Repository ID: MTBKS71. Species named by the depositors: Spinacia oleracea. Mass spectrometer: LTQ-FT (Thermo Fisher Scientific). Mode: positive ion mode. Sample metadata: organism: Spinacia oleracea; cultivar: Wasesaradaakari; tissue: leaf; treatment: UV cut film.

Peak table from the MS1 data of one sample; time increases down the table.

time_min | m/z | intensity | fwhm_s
54.13 | 736.502 | 9.9e3 | 11
54.13 | 425.269 | 8.5e3 | 29
54.19 | 789.777 | 1.0e4 | 25
54.19 | 552.853 | 1.0e4 | 25
54.22 | 236.184 | 2.5e4 | 58
54.25 | 691.049 | 1.4e4 | 19
54.25 | 552.843 | 1.2e4 | 19
54.25 | 394.888 | 8.5e3 | 13
54.25 | 921.389 | 8.2e3 | 22
54.28 | 813.494 | 1.4e4 | 27
54.31 | 350.118 | 8.9e3 | 20
54.35 | 797.520 | 2.5e4 | 23
54.35 | 1152.566 | 1.5e4 | 23
54.35 | 1105.665 | 1.3e4 | 55
54.38 | 614.254 | 1.3e4 | 10
54.38 | 1197.684 | 1.2e4 | 25
54.38 | 394.882 | 8.5e3 | 15
54.41 | 877.625 | 9.3e3 | 19
54.44 | 862.607 | 2.3e4 | 23
54.44 | 845.591 | 1.8e4 | 23
54.44 | 1150.569 | 1.6e4 | 23
54.44 | 876.623 | 9.9e3 | 21
54.44 | 502.588 | 9.0e3 | 12
54.57 | 565.406 | 9.0e3 | 16
54.67 | 691.046 | 1.0e4 | 14
54.74 | 1143.735 | 9.0e3 | 28
54.78 | 909.560 | 1.6e4 | 24
54.78 | 993.629 | 1.5e4 | 26
54.78 | 1286.591 | 1.3e4 | 24
54.78 | 691.038 | 1.2e4 | 16
54.78 | 1146.757 | 1.1e4 | 40
54.78 | 1285.596 | 8.7e3 | 26
54.81 | 996.629 | 2.0e4 | 28
54.81 | 940.602 | 1.4e4 | 26
54.81 | 1264.694 | 1.2e4 | 28
54.81 | 552.836 | 9.6e3 | 8
54.81 | 691.024 | 9.1e3 | 18
54.81 | 614.249 | 8.2e3 | 8
54.88 | 979.613 | 1.3e4 | 26
54.88 | 1284.593 | 1.1e4 | 28
